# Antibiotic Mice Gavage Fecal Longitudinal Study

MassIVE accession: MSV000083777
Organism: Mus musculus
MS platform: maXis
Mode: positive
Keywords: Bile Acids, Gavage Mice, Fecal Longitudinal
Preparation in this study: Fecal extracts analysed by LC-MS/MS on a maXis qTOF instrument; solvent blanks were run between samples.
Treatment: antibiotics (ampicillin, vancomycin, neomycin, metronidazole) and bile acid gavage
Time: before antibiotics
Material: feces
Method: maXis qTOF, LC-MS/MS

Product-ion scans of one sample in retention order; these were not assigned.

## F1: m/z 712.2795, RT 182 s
m/z & intensità \\
101.0697 & 31 \\
171.1464 & 32 \\
193.0527 & 34 \\
201.1264 & 35 \\
206.0772 & 41 \\
213.1276 & 45 \\
215.1418 & 35 \\
221.0739 & 30 \\
255.1266 & 36 \\
291.1250 & 32 \\
300.1155 & 31 \\
330.1185 & 706 \\
331.1216 & 216 \\
333.1532 & 31 \\
348.1281 & 999 \\
349.1351 & 192 \\
350.0899 & 37 \\
350.1336 & 87 \\
367.2022 & 36 \\
370.1163 & 96 \\
550.2747 & 32 \\
591.2518 & 32 \\

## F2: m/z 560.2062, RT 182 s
m/z & intensità \\
116.0690 & 89 \\
201.0543 & 880 \\
202.0549 & 141 \\
256.0598 & 275 \\
257.0651 & 98 \\
265.0851 & 108 \\
278.0901 & 65 \\
291.0626 & 160 \\
297.1154 & 118 \\
298.1045 & 111 \\
323.0908 & 999 \\
324.0913 & 209 \\
348.1291 & 85 \\
352.1207 & 80 \\
370.0959 & 66 \\
394.1653 & 174 \\
422.1613 & 644 \\
423.1601 & 178 \\
439.1848 & 622 \\
440.1855 & 309 \\
441.1869 & 65 \\
558.2463 & 111 \\

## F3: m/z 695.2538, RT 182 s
m/z & intensità \\
133.0620 & 66 \\
159.0868 & 71 \\
173.0623 & 73 \\
173.0959 & 71 \\
177.0537 & 72 \\
208.0647 & 60 \\
214.1193 & 63 \\
232.1116 & 59 \\
235.1207 & 58 \\
249.0842 & 89 \\
255.1227 & 78 \\
261.1220 & 64 \\
327.1180 & 87 \\
330.1176 & 599 \\
331.1206 & 217 \\
340.0805 & 62 \\
348.0791 & 91 \\
348.1290 & 999 \\
349.1299 & 151 \\
389.1475 & 64 \\
412.2047 & 62 \\
455.1944 & 68 \\

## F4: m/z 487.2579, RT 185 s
m/z & intensità \\
116.0730 & 77 \\
147.0775 & 48 \\
157.0908 & 83 \\
173.1222 & 45 \\
175.0731 & 56 \\
185.0895 & 154 \\
185.1263 & 149 \\
211.1444 & 50 \\
213.1213 & 92 \\
213.1601 & 48 \\
215.1107 & 74 \\
215.1398 & 999 \\
216.1386 & 84 \\
243.1273 & 63 \\
257.1256 & 48 \\
272.1553 & 69 \\
283.1238 & 46 \\
284.1534 & 45 \\
302.1707 & 141 \\
333.1053 & 46 \\
484.1709 & 57 \\
485.3004 & 46 \\

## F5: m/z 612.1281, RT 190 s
m/z & intensità \\
130.0922 & 65 \\
136.0791 & 115 \\
146.0584 & 193 \\
192.0643 & 92 \\
199.0715 & 72 \\
199.1427 & 86 \\
213.1237 & 90 \\
215.1400 & 73 \\
230.0126 & 175 \\
231.0146 & 79 \\
235.0906 & 72 \\
243.1340 & 75 \\
247.0762 & 70 \\
248.0239 & 197 \\
266.0317 & 907 \\
267.0337 & 150 \\
276.1016 & 71 \\
289.0448 & 64 \\
355.1156 & 68 \\
421.0726 & 999 \\
422.0693 & 219 \\
439.0844 & 125 \\

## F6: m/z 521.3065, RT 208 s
m/z & intensità \\
86.0949 & 130 \\
157.0973 & 343 \\
157.1319 & 441 \\
159.0786 & 158 \\
169.1305 & 657 \\
175.1202 & 129 \\
185.0910 & 303 \\
185.1283 & 999 \\
186.1317 & 214 \\
197.1278 & 289 \\
204.1024 & 155 \\
227.1428 & 117 \\
266.1470 & 259 \\
272.1586 & 319 \\
279.1325 & 121 \\
284.0566 & 153 \\
294.2172 & 268 \\
313.1712 & 143 \\
360.1983 & 209 \\
385.7291 & 167 \\
440.2532 & 258 \\
473.2822 & 290 \\

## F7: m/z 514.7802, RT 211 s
m/z & intensità \\
144.1033 & 320 \\
146.0827 & 362 \\
147.0878 & 195 \\
157.1317 & 153 \\
171.1148 & 373 \\
183.1117 & 136 \\
206.1001 & 188 \\
206.1181 & 146 \\
229.1536 & 258 \\
241.1508 & 188 \\
255.1474 & 161 \\
259.1628 & 999 \\
261.0919 & 220 \\
263.1361 & 148 \\
265.1546 & 297 \\
272.1668 & 140 \\
284.1946 & 142 \\
287.1584 & 849 \\
288.1627 & 260 \\
319.1792 & 155 \\
366.2375 & 137 \\
400.2491 & 157 \\

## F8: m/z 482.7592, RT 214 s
m/z & intensità \\
86.0961 & 99 \\
143.1177 & 45 \\
175.1192 & 87 \\
176.0893 & 92 \\
176.1162 & 59 \\
185.0901 & 120 \\
187.1450 & 999 \\
188.1497 & 91 \\
197.0949 & 39 \\
199.1805 & 56 \\
201.1213 & 42 \\
215.1396 & 705 \\
216.1416 & 98 \\
229.1154 & 41 \\
273.1306 & 70 \\
289.1755 & 46 \\
300.1208 & 85 \\
401.2818 & 39 \\
425.2181 & 208 \\
426.2209 & 64 \\
480.2149 & 42 \\
481.2425 & 40 \\

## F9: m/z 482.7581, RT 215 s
m/z & intensità \\
116.0704 & 64 \\
136.0777 & 64 \\
137.0884 & 52 \\
156.0793 & 67 \\
159.0882 & 100 \\
173.1306 & 70 \\
175.1193 & 100 \\
187.1435 & 999 \\
188.1471 & 61 \\
199.1806 & 58 \\
212.1395 & 50 \\
213.0844 & 87 \\
215.1365 & 451 \\
223.1087 & 66 \\
228.1389 & 46 \\
265.1384 & 102 \\
269.1771 & 51 \\
310.0985 & 45 \\
425.2141 & 141 \\
426.2169 & 53 \\
465.3167 & 46 \\
480.2922 & 46 \\

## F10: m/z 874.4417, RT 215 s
m/z & intensità \\
214.1182 & 542 \\
263.1378 & 887 \\
271.1407 & 100 \\
300.1295 & 375 \\
313.1513 & 98 \\
313.1893 & 489 \\
314.1998 & 124 \\
391.1918 & 107 \\
399.1970 & 277 \\
427.2357 & 193 \\
496.2119 & 96 \\
501.2741 & 345 \\
502.2798 & 105 \\
513.2241 & 137 \\
578.2698 & 118 \\
594.2975 & 105 \\
595.2817 & 294 \\
596.2813 & 156 \\
612.3126 & 999 \\
613.3104 & 286 \\
661.3206 & 147 \\
874.4457 & 508 \\

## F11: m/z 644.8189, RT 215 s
m/z & intensità \\
126.0552 & 999 \\
135.0858 & 70 \\
138.0544 & 101 \\
148.1228 & 72 \\
186.1183 & 119 \\
187.1416 & 75 \\
204.0851 & 569 \\
214.1128 & 145 \\
221.1096 & 125 \\
226.1525 & 87 \\
228.1378 & 78 \\
238.1155 & 68 \\
244.1671 & 113 \\
269.1452 & 66 \\
291.1725 & 76 \\
315.1712 & 67 \\
359.1714 & 98 \\
369.1598 & 88 \\
379.2200 & 75 \\
391.2331 & 86 \\
408.1446 & 94 \\
554.2958 & 99 \\

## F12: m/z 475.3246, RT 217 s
m/z & intensità \\
123.0476 & 72 \\
128.0772 & 78 \\
133.1023 & 73 \\
137.0453 & 95 \\
147.1113 & 85 \\
149.0917 & 72 \\
155.0857 & 75 \\
164.0960 & 79 \\
179.1246 & 109 \\
197.1270 & 85 \\
207.1235 & 76 \\
212.1216 & 100 \\
213.1281 & 97 \\
225.0974 & 87 \\
229.1025 & 112 \\
243.1459 & 96 \\
271.1660 & 79 \\
283.1414 & 110 \\
297.1198 & 78 \\
368.1873 & 117 \\
394.1485 & 84 \\
475.3243 & 999 \\

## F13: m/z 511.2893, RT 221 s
m/z & intensità \\
86.0971 & 324 \\
126.0216 & 95 \\
136.0750 & 999 \\
147.1114 & 121 \\
156.0788 & 90 \\
173.1252 & 273 \\
175.1146 & 82 \\
184.0754 & 225 \\
201.1254 & 306 \\
208.0657 & 229 \\
211.1462 & 87 \\
226.1535 & 155 \\
239.1751 & 79 \\
244.1638 & 551 \\
246.1800 & 118 \\
249.1572 & 326 \\
277.1546 & 82 \\
315.2052 & 123 \\
334.1696 & 106 \\
376.1548 & 77 \\
412.2531 & 461 \\
509.3312 & 82 \\

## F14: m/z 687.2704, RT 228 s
m/z & intensità \\
175.1167 & 94 \\
180.1015 & 100 \\
215.1398 & 88 \\
257.1253 & 71 \\
263.1426 & 84 \\
283.1565 & 92 \\
301.1365 & 79 \\
343.1633 & 650 \\
344.1714 & 131 \\
367.1930 & 75 \\
395.1537 & 109 \\
423.1602 & 73 \\
439.1985 & 109 \\
464.2192 & 396 \\
465.2414 & 120 \\
466.2393 & 174 \\
467.2432 & 85 \\
589.3005 & 999 \\
590.2988 & 295 \\
592.3083 & 76 \\
671.2662 & 75 \\
687.2638 & 82 \\

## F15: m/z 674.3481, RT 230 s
m/z & intensità \\
137.0549 & 76 \\
169.0657 & 80 \\
180.1030 & 72 \\
186.0841 & 222 \\
188.1100 & 57 \\
229.1546 & 999 \\
230.1507 & 98 \\
231.1569 & 55 \\
261.1341 & 77 \\
267.1155 & 63 \\
267.1712 & 127 \\
283.1350 & 57 \\
303.1707 & 130 \\
305.1884 & 165 \\
306.1820 & 57 \\
311.1447 & 73 \\
330.2054 & 55 \\
368.1645 & 64 \\
385.1742 & 70 \\
428.2319 & 65 \\
443.2163 & 154 \\
444.2124 & 77 \\

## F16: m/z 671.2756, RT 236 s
m/z & intensità \\
120.0826 & 68 \\
165.0547 & 65 \\
175.1155 & 70 \\
177.0538 & 72 \\
186.0865 & 91 \\
211.1473 & 61 \\
229.0779 & 66 \\
229.1540 & 69 \\
243.1341 & 74 \\
285.1193 & 92 \\
315.1694 & 73 \\
330.1558 & 92 \\
339.1197 & 62 \\
343.1646 & 999 \\
344.1697 & 385 \\
345.1822 & 85 \\
466.2358 & 284 \\
467.2350 & 138 \\
546.1862 & 95 \\
547.1899 & 66 \\
548.2099 & 63 \\
671.2758 & 776 \\

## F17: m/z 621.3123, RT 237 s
m/z & intensità \\
116.0706 & 110 \\
120.0827 & 80 \\
218.1008 & 809 \\
219.1041 & 99 \\
245.1145 & 160 \\
246.1105 & 80 \\
263.1371 & 369 \\
289.9496 & 128 \\
313.1695 & 94 \\
331.1838 & 588 \\
331.9484 & 127 \\
332.1919 & 101 \\
359.1794 & 242 \\
393.9713 & 203 \\
413.9768 & 132 \\
415.9701 & 158 \\
455.9849 & 199 \\
457.9783 & 85 \\
475.9919 & 143 \\
477.9886 & 444 \\
540.0066 & 999 \\
558.0127 & 283 \\

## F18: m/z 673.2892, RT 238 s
m/z & intensità \\
343.1633 & 380 \\
344.1721 & 999 \\
345.1746 & 179 \\
468.2421 & 42 \\
469.2548 & 230 \\
470.2592 & 77 \\
548.2042 & 228 \\
549.2097 & 67 \\
673.2888 & 678 \\

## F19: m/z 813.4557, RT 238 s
m/z & intensità \\
175.1238 & 153 \\
212.1030 & 79 \\
242.1116 & 814 \\
243.1116 & 138 \\
274.1863 & 119 \\
298.1741 & 104 \\
313.1483 & 999 \\
314.1443 & 117 \\
411.2575 & 126 \\
510.3372 & 94 \\
575.3308 & 570 \\
576.3376 & 145 \\
592.3118 & 306 \\
610.3253 & 257 \\
611.3210 & 107 \\
657.3754 & 81 \\
703.3799 & 125 \\
704.3882 & 78 \\
723.4064 & 217 \\
724.4045 & 122 \\
804.4313 & 159 \\
810.9180 & 87 \\

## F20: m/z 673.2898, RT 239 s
m/z & intensità \\
180.1021 & 32 \\
325.1542 & 30 \\
343.1644 & 386 \\
344.1717 & 999 \\
345.1765 & 200 \\
381.1087 & 32 \\
468.2532 & 52 \\
469.2589 & 266 \\
470.2626 & 85 \\
548.2075 & 216 \\
549.2081 & 106 \\
550.2099 & 45 \\
673.2916 & 695 \\

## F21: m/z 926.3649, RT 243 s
m/z & intensità \\
295.0933 & 35 \\
313.1080 & 30 \\
337.2520 & 123 \\
338.2561 & 38 \\
460.2471 & 32 \\
462.2662 & 999 \\
463.2706 & 350 \\
464.2690 & 106 \\
478.2619 & 87 \\
479.2651 & 35 \\
480.2776 & 709 \\
481.2819 & 214 \\
482.2794 & 46 \\
496.2708 & 51 \\
498.2873 & 652 \\
499.2907 & 207 \\
500.2870 & 49 \\
514.2859 & 32 \\
516.2950 & 58 \\
596.2549 & 55 \\
597.2537 & 31 \\

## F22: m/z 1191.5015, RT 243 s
m/z & intensità \\
462.2645 & 401 \\
463.2694 & 104 \\
480.2764 & 557 \\
481.2799 & 174 \\
498.2151 & 69 \\
498.2880 & 999 \\
499.2892 & 204 \\
500.2845 & 71 \\
514.2775 & 74 \\
516.2976 & 231 \\
517.3004 & 172 \\
596.2481 & 87 \\
996.5698 & 69 \\
1013.5712 & 225 \\
1014.5996 & 88 \\
1015.5801 & 63 \\
1031.5964 & 150 \\
1032.5885 & 122 \\
1111.5524 & 174 \\
1112.5586 & 139 \\
1113.5365 & 85 \\
1191.4950 & 97 \\

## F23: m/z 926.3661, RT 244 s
m/z & intensità \\
337.2522 & 112 \\
462.2665 & 999 \\
463.1960 & 34 \\
463.2707 & 321 \\
464.2692 & 64 \\
478.2630 & 46 \\
480.2764 & 780 \\
481.2814 & 209 \\
482.2792 & 60 \\
498.2887 & 755 \\
499.2901 & 161 \\
500.2852 & 68 \\
516.2981 & 58 \\
596.2551 & 59 \\

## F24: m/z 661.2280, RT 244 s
m/z & intensità \\
249.0918 & 34 \\
253.0923 & 35 \\
267.0999 & 120 \\
268.1025 & 41 \\
295.0511 & 32 \\
295.0952 & 999 \\
296.0997 & 253 \\
297.1067 & 31 \\
313.1063 & 116 \\

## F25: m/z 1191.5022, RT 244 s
m/z & intensità \\
462.2585 & 221 \\
463.2657 & 185 \\
480.2765 & 382 \\
481.2363 & 62 \\
481.2811 & 120 \\
498.1988 & 62 \\
498.2870 & 999 \\
499.2862 & 363 \\
516.2991 & 302 \\
517.2941 & 105 \\
995.5688 & 82 \\
996.5654 & 61 \\
1013.5860 & 220 \\
1014.5938 & 94 \\
1015.5881 & 141 \\
1031.5959 & 204 \\
1032.5975 & 111 \\
1093.5524 & 83 \\
1111.5625 & 215 \\
1112.5428 & 83 \\
1113.5612 & 72 \\
1191.4928 & 124 \\

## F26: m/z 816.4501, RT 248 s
m/z & intensità \\
169.1327 & 227 \\
197.1269 & 140 \\
208.0607 & 102 \\
209.1092 & 80 \\
229.1540 & 999 \\
230.1698 & 128 \\
239.1505 & 80 \\
293.1139 & 422 \\
296.1888 & 98 \\
337.2549 & 74 \\
362.2114 & 64 \\
392.1849 & 154 \\
425.2396 & 88 \\
425.2773 & 281 \\
426.2900 & 86 \\
427.1766 & 85 \\
462.2708 & 220 \\
489.2306 & 359 \\
498.2844 & 78 \\
560.3057 & 77 \\
588.3045 & 203 \\
589.3156 & 95 \\

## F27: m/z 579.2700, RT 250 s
m/z & intensità \\
120.0836 & 77 \\
128.0096 & 77 \\
137.0204 & 118 \\
149.0599 & 265 \\
184.0767 & 86 \\
187.1568 & 77 \\
189.0506 & 127 \\
207.0658 & 85 \\
220.1356 & 218 \\
237.0936 & 138 \\
237.1227 & 90 \\
237.1611 & 362 \\
241.1942 & 89 \\
279.1035 & 157 \\
283.0969 & 886 \\
284.0979 & 150 \\
292.0776 & 94 \\
307.0985 & 999 \\
308.0948 & 168 \\
325.1047 & 730 \\
326.1087 & 125 \\
337.2498 & 136 \\

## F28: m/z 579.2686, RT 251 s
m/z & intensità \\
116.0707 & 91 \\
149.0616 & 174 \\
164.1147 & 82 \\
165.0569 & 78 \\
166.0882 & 77 \\
177.0533 & 84 \\
198.0682 & 80 \\
207.0614 & 123 \\
220.1350 & 224 \\
237.1609 & 586 \\
263.1258 & 76 \\
283.0948 & 363 \\
284.1014 & 90 \\
285.1058 & 82 \\
292.0683 & 79 \\
307.0981 & 999 \\
308.1086 & 183 \\
309.1089 & 78 \\
325.1069 & 473 \\
326.1096 & 206 \\
390.1366 & 81 \\
462.2640 & 103 \\

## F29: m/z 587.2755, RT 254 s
m/z & intensità \\
116.0719 & 132 \\
120.0816 & 219 \\
138.0608 & 72 \\
140.0722 & 120 \\
141.0676 & 72 \\
153.0899 & 89 \\
166.0496 & 187 \\
183.0763 & 172 \\
183.1477 & 67 \\
184.1084 & 82 \\
194.0790 & 115 \\
214.0694 & 168 \\
229.0841 & 86 \\
230.0786 & 106 \\
251.1423 & 73 \\
263.1372 & 163 \\
297.1422 & 999 \\
298.1469 & 345 \\
299.1451 & 67 \\
326.1359 & 65 \\
327.1687 & 80 \\
343.1756 & 68 \\

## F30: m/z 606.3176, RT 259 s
m/z & intensità \\
120.0809 & 117 \\
180.1055 & 103 \\
201.1244 & 119 \\
204.0850 & 180 \\
206.1194 & 999 \\
222.1128 & 94 \\
236.0951 & 97 \\
263.1367 & 91 \\
277.1911 & 647 \\
278.1896 & 120 \\
358.1498 & 102 \\
359.1569 & 748 \\
424.2585 & 604 \\
425.2595 & 161 \\
441.2388 & 125 \\
442.2688 & 371 \\
443.2753 & 184 \\
458.2576 & 161 \\
466.2368 & 220 \\
467.2374 & 136 \\
484.2417 & 102 \\
606.3116 & 126 \\

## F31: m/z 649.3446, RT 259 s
m/z & intensità \\
116.0677 & 148 \\
137.0565 & 93 \\
137.0794 & 127 \\
175.1124 & 113 \\
178.0798 & 174 \\
229.1533 & 297 \\
264.1197 & 119 \\
280.1197 & 999 \\
293.1398 & 93 \\
298.1394 & 115 \\
335.2260 & 115 \\
339.1569 & 152 \\
356.1903 & 107 \\
358.2357 & 147 \\
359.1918 & 149 \\
393.2011 & 366 \\
394.2058 & 172 \\
421.2024 & 340 \\
484.2516 & 102 \\
534.2753 & 108 \\
598.3620 & 370 \\
647.3234 & 102 \\

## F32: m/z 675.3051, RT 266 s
m/z & intensità \\
120.0820 & 38 \\
173.1285 & 70 \\
180.1005 & 934 \\
181.1024 & 72 \\
305.1844 & 49 \\
324.1259 & 30 \\
383.0547 & 59 \\
383.1245 & 999 \\
384.1284 & 118 \\
385.1276 & 51 \\
470.2638 & 107 \\
471.2703 & 50 \\

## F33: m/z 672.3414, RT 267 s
m/z & intensità \\
173.1246 & 183 \\
180.1016 & 228 \\
181.1060 & 48 \\
201.1218 & 55 \\
303.1708 & 52 \\
305.1830 & 112 \\
383.1264 & 999 \\
384.1323 & 116 \\
470.2653 & 117 \\
471.2648 & 30 \\
670.3431 & 35 \\

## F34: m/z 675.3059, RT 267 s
m/z & intensità \\
173.1280 & 90 \\
180.1010 & 720 \\
181.0443 & 48 \\
181.1020 & 132 \\
182.1096 & 45 \\
201.1222 & 77 \\
209.1241 & 54 \\
215.1340 & 36 \\
303.1734 & 37 \\
305.1864 & 63 \\
306.1868 & 37 \\
311.1829 & 32 \\
315.1240 & 37 \\
331.1481 & 33 \\
343.1642 & 37 \\
345.1705 & 35 \\
383.1251 & 999 \\
384.1322 & 213 \\
385.1216 & 132 \\
431.2313 & 33 \\
470.2637 & 206 \\
471.2615 & 53 \\

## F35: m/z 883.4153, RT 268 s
m/z & intensità \\
201.0604 & 30 \\
250.1340 & 75 \\
267.1678 & 65 \\
315.1276 & 84 \\
323.0909 & 369 \\
324.0928 & 111 \\
422.1638 & 52 \\
439.1900 & 259 \\
440.1916 & 74 \\
493.1995 & 99 \\
589.2549 & 219 \\
590.2647 & 56 \\
617.1357 & 40 \\
617.2487 & 999 \\
618.2507 & 329 \\
619.2490 & 111 \\
620.2482 & 30 \\
883.4112 & 112 \\

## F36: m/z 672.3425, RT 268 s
m/z & intensità \\
86.0930 & 49 \\
149.1301 & 50 \\
156.0774 & 49 \\
173.1293 & 254 \\
180.0997 & 280 \\
201.1236 & 83 \\
202.0866 & 102 \\
245.1332 & 53 \\
263.1341 & 55 \\
271.1046 & 65 \\
288.1565 & 62 \\
289.1115 & 51 \\
289.1591 & 57 \\
303.1729 & 97 \\
305.1879 & 115 \\
342.1284 & 49 \\
383.1256 & 999 \\
384.1306 & 140 \\
470.2647 & 151 \\
471.2737 & 48 \\
530.2442 & 42 \\
587.2888 & 49 \\

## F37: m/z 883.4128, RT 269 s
m/z & intensità \\
201.0544 & 58 \\
250.1429 & 44 \\
267.1724 & 79 \\
298.1093 & 32 \\
315.1344 & 97 \\
323.0914 & 463 \\
324.0970 & 79 \\
422.1566 & 69 \\
439.1889 & 343 \\
440.1899 & 71 \\
493.1988 & 130 \\
589.2565 & 178 \\
590.2556 & 60 \\
615.2343 & 75 \\
617.2500 & 999 \\
618.2562 & 311 \\
619.2537 & 79 \\
883.4239 & 52 \\

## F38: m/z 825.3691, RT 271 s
m/z & intensità \\
168.0676 & 73 \\
177.0551 & 78 \\
237.1555 & 185 \\
253.1551 & 336 \\
254.1585 & 96 \\
263.1381 & 74 \\
279.0941 & 85 \\
279.1335 & 999 \\
280.1333 & 142 \\
311.0905 & 340 \\
312.0884 & 105 \\
315.1196 & 71 \\
337.0668 & 68 \\
373.1677 & 70 \\
464.2743 & 79 \\
481.1380 & 76 \\
547.2446 & 61 \\
587.2396 & 105 \\
587.2769 & 73 \\
589.2211 & 334 \\
590.2219 & 86 \\
825.3711 & 209 \\

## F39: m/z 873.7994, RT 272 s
m/z & intensità \\
126.0402 & 99 \\
126.0554 & 200 \\
127.0592 & 112 \\
185.1637 & 194 \\
204.0853 & 999 \\
213.1572 & 187 \\
227.1730 & 95 \\
276.1672 & 105 \\
303.1700 & 107 \\
326.2395 & 253 \\
332.1936 & 113 \\
406.1339 & 95 \\
439.3306 & 397 \\
523.2978 & 107 \\
524.4398 & 102 \\
526.1921 & 96 \\
552.4165 & 122 \\
591.3289 & 107 \\
667.4111 & 102 \\
667.4515 & 316 \\
851.4461 & 339 \\
852.4484 & 152 \\

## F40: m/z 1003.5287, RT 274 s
m/z & intensità \\
178.0575 & 36 \\
385.1161 & 31 \\
426.1829 & 32 \\
462.2708 & 31 \\
464.2528 & 37 \\
469.2660 & 40 \\
516.2853 & 33 \\
530.2554 & 34 \\
591.2069 & 39 \\
591.2557 & 45 \\
591.3179 & 727 \\
592.1990 & 32 \\
592.3200 & 340 \\
593.3308 & 999 \\
594.3364 & 434 \\
595.3284 & 111 \\
615.3131 & 35 \\

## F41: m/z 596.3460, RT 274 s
m/z & intensità \\
343.1638 & 426 \\
344.1711 & 999 \\
345.1748 & 376 \\
346.1772 & 58 \\
468.2481 & 179 \\
469.2535 & 175 \\
470.2619 & 139 \\
471.2648 & 35 \\
593.3308 & 196 \\
594.3344 & 144 \\

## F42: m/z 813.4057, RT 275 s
m/z & intensità \\
149.0565 & 40 \\
206.1219 & 37 \\
219.1447 & 48 \\
220.1339 & 265 \\
227.1284 & 32 \\
237.1584 & 999 \\
238.1635 & 199 \\
263.1439 & 44 \\
341.1074 & 70 \\
429.2051 & 93 \\
455.2082 & 32 \\
559.2410 & 49 \\
576.2441 & 34 \\
577.2604 & 99 \\
578.2733 & 50 \\
579.2501 & 35 \\
647.3393 & 34 \\
648.3311 & 89 \\
649.3340 & 42 \\
665.3420 & 62 \\
795.4108 & 43 \\
813.4120 & 311 \\

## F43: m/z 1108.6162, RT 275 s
m/z & intensità \\
177.0645 & 48 \\
265.1475 & 58 \\
291.1894 & 50 \\
317.0909 & 49 \\
329.0999 & 107 \\
374.2544 & 63 \\
449.3312 & 54 \\
465.2814 & 54 \\
469.2540 & 50 \\
489.3100 & 54 \\
498.2872 & 51 \\
591.1931 & 51 \\
591.3121 & 721 \\
592.3184 & 288 \\
593.3292 & 999 \\
594.3414 & 398 \\
595.2642 & 109 \\
595.3438 & 74 \\
618.3133 & 61 \\
649.2609 & 74 \\
650.2653 & 59 \\
1091.4818 & 65 \\

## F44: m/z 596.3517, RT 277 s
m/z & intensità \\
126.0910 & 35 \\
166.0866 & 38 \\
343.1634 & 418 \\
344.1712 & 999 \\
345.1775 & 726 \\
346.1818 & 122 \\
468.2495 & 122 \\
469.2545 & 126 \\
470.2644 & 835 \\
471.2668 & 213 \\
472.2700 & 40 \\
593.3287 & 133 \\
594.3355 & 102 \\
596.3535 & 153 \\

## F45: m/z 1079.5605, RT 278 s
m/z & intensità \\
591.3185 & 999 \\
592.3223 & 322 \\
593.3300 & 614 \\
594.3356 & 145 \\
595.3503 & 94 \\
596.3414 & 32 \\

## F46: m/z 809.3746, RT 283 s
m/z & intensità \\
115.0850 & 56 \\
147.0417 & 55 \\
220.1342 & 151 \\
237.1599 & 368 \\
238.1642 & 72 \\
263.1351 & 626 \\
264.1409 & 117 \\
293.0795 & 65 \\
311.0896 & 245 \\
337.0698 & 296 \\
338.0760 & 102 \\
373.2622 & 74 \\
383.1961 & 60 \\
408.1416 & 148 \\
425.1702 & 454 \\
426.1788 & 106 \\
547.2503 & 157 \\
573.1379 & 68 \\
573.2233 & 999 \\
574.2325 & 242 \\
575.2218 & 62 \\
809.3723 & 446 \\

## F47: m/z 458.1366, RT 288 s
m/z & intensità \\
84.0801 & 38 \\
105.0717 & 33 \\
116.0709 & 68 \\
117.0675 & 32 \\
144.1038 & 47 \\
145.1028 & 41 \\
147.0969 & 36 \\
148.1177 & 30 \\
149.0935 & 50 \\
171.1187 & 37 \\
173.1258 & 38 \\
209.1327 & 31 \\
228.0467 & 999 \\
229.0483 & 210 \\
230.0398 & 43 \\
256.0437 & 264 \\
266.1460 & 30 \\
274.0461 & 32 \\
284.1882 & 31 \\
315.0761 & 121 \\
316.0816 & 70 \\

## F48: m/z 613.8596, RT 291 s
m/z & intensità \\
177.0546 & 378 \\
180.1026 & 857 \\
181.1041 & 112 \\
182.0844 & 90 \\
217.0798 & 319 \\
228.1302 & 157 \\
232.1392 & 256 \\
245.0740 & 352 \\
303.1696 & 250 \\
305.1797 & 231 \\
316.1110 & 999 \\
317.1135 & 272 \\
321.1828 & 143 \\
345.2214 & 116 \\
359.1999 & 95 \\
387.1880 & 192 \\
429.1948 & 381 \\
439.1863 & 122 \\
458.3045 & 119 \\
459.3070 & 148 \\
571.3837 & 205 \\
612.3239 & 123 \\

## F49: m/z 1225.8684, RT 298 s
m/z & intensità \\
355.2614 & 78 \\
373.2728 & 257 \\
374.2766 & 65 \\
391.2834 & 222 \\
392.2869 & 59 \\
409.2942 & 120 \\
410.2976 & 33 \\
817.5825 & 999 \\
818.5854 & 520 \\
819.5874 & 139 \\

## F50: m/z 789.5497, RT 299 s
m/z & intensità \\
253.1952 & 92 \\
309.2152 & 41 \\
327.2298 & 999 \\
328.2348 & 246 \\
337.2553 & 36 \\
345.2437 & 542 \\
346.2482 & 112 \\
355.2564 & 183 \\
356.2726 & 46 \\
359.2584 & 70 \\
363.2558 & 39 \\
364.2612 & 33 \\
373.2673 & 116 \\
374.2694 & 31 \\
377.2776 & 100 \\
378.2823 & 43 \\
383.2004 & 33 \\

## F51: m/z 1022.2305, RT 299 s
m/z & intensità \\
355.2618 & 359 \\
356.2655 & 100 \\
373.2724 & 999 \\
374.2748 & 251 \\
375.2797 & 44 \\
391.2832 & 603 \\
392.2871 & 146 \\
409.2928 & 207 \\
410.2961 & 55 \\
817.5812 & 555 \\
818.5848 & 304 \\
819.5861 & 90 \\

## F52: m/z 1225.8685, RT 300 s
m/z & intensità \\
355.2617 & 82 \\
373.2726 & 294 \\
374.2755 & 78 \\
391.2832 & 249 \\
392.2870 & 59 \\
409.2928 & 128 \\
410.2972 & 30 \\
817.5820 & 999 \\
818.5856 & 503 \\
819.5884 & 145 \\

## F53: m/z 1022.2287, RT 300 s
m/z & intensità \\
355.2605 & 298 \\
356.2647 & 99 \\
373.2722 & 999 \\
374.2758 & 246 \\
391.2833 & 541 \\
392.2869 & 142 \\
409.2927 & 203 \\
410.2957 & 49 \\
817.5813 & 476 \\
818.5856 & 241 \\
819.5900 & 66 \\

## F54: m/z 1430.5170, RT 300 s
m/z & intensità \\
373.2743 & 73 \\
391.2836 & 55 \\
409.2919 & 40 \\
817.5822 & 999 \\
818.5841 & 519 \\
819.5888 & 176 \\
1225.8699 & 57 \\
1226.8668 & 32 \\

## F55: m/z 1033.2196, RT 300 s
m/z & intensità \\
159.0928 & 42 \\
337.2487 & 53 \\
355.2651 & 243 \\
356.2626 & 105 \\
373.2749 & 999 \\
374.2820 & 200 \\
375.2867 & 46 \\
391.2302 & 39 \\
391.2833 & 418 \\
392.2868 & 100 \\
393.2855 & 42 \\
409.2952 & 118 \\
426.3227 & 207 \\
431.2769 & 521 \\
432.2796 & 182 \\
623.2932 & 41 \\
817.5813 & 333 \\
818.5862 & 235 \\
819.5920 & 43 \\
839.5646 & 289 \\
840.5633 & 219 \\
841.5746 & 139 \\

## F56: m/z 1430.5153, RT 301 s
m/z & intensità \\
373.2735 & 107 \\
391.2815 & 70 \\
409.2910 & 40 \\
817.5826 & 999 \\
818.5865 & 524 \\
819.5881 & 146 \\
820.5847 & 48 \\
1225.8751 & 48 \\

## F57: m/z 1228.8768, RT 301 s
m/z & intensità \\
355.2621 & 357 \\
356.2658 & 101 \\
373.2727 & 999 \\
374.2759 & 310 \\
375.2781 & 35 \\
391.2833 & 360 \\
392.2857 & 126 \\
409.2943 & 91 \\
817.5834 & 163 \\
818.5837 & 112 \\

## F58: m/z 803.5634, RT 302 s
m/z & intensità \\
323.2370 & 60 \\
341.2461 & 999 \\
342.2506 & 211 \\
355.2625 & 89 \\
359.2561 & 521 \\
360.2610 & 125 \\
373.2738 & 52 \\
377.2667 & 55 \\

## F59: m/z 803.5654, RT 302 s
m/z & intensità \\
323.2356 & 60 \\
341.2460 & 999 \\
342.2496 & 221 \\
343.2536 & 46 \\
355.2620 & 89 \\
356.2664 & 33 \\
359.2565 & 497 \\
360.2587 & 130 \\
373.2723 & 61 \\
377.2686 & 60 \\

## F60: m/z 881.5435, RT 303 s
m/z & intensità \\
159.1143 & 48 \\
177.1245 & 42 \\
247.1600 & 43 \\
263.1379 & 50 \\
280.1322 & 35 \\
309.2478 & 68 \\
319.2442 & 43 \\
337.2516 & 76 \\
355.2619 & 999 \\
356.2643 & 257 \\
357.2799 & 543 \\
358.2693 & 75 \\
373.2738 & 913 \\
374.2715 & 292 \\
375.2929 & 101 \\
376.3071 & 42 \\
391.2834 & 135 \\
392.2843 & 105 \\
449.3375 & 38 \\
472.1507 & 38 \\
473.2380 & 41 \\
477.2905 & 69 \\

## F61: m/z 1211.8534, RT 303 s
m/z & intensità \\
309.2305 & 47 \\
341.2454 & 458 \\
342.2428 & 61 \\
355.2606 & 122 \\
359.2547 & 999 \\
360.2613 & 240 \\
361.2576 & 37 \\
373.2736 & 417 \\
374.2779 & 87 \\
377.2067 & 33 \\
377.2658 & 642 \\
378.2686 & 158 \\
391.1760 & 42 \\
391.2791 & 64 \\
392.2852 & 35 \\
395.2762 & 95 \\
396.2961 & 53 \\
785.5590 & 64 \\
803.4080 & 56 \\
803.5669 & 559 \\
804.5652 & 239 \\
805.5773 & 93 \\

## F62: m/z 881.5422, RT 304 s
m/z & intensità \\
116.0713 & 56 \\
173.1292 & 69 \\
177.0554 & 63 \\
189.0871 & 58 \\
239.1391 & 57 \\
240.1393 & 48 \\
263.1419 & 48 \\
295.2286 & 54 \\
319.2433 & 68 \\
337.2516 & 213 \\
355.2615 & 975 \\
356.2650 & 305 \\
357.2765 & 369 \\
358.2808 & 80 \\
368.2659 & 50 \\
373.2737 & 999 \\
374.2783 & 215 \\
375.2834 & 94 \\
391.2807 & 119 \\
439.2605 & 48 \\
472.1481 & 69 \\
477.2986 & 74 \\

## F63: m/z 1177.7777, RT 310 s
m/z & intensità \\
279.2308 & 999 \\
280.2336 & 151 \\
355.2610 & 56 \\
373.2719 & 250 \\
374.2762 & 71 \\
391.2845 & 159 \\
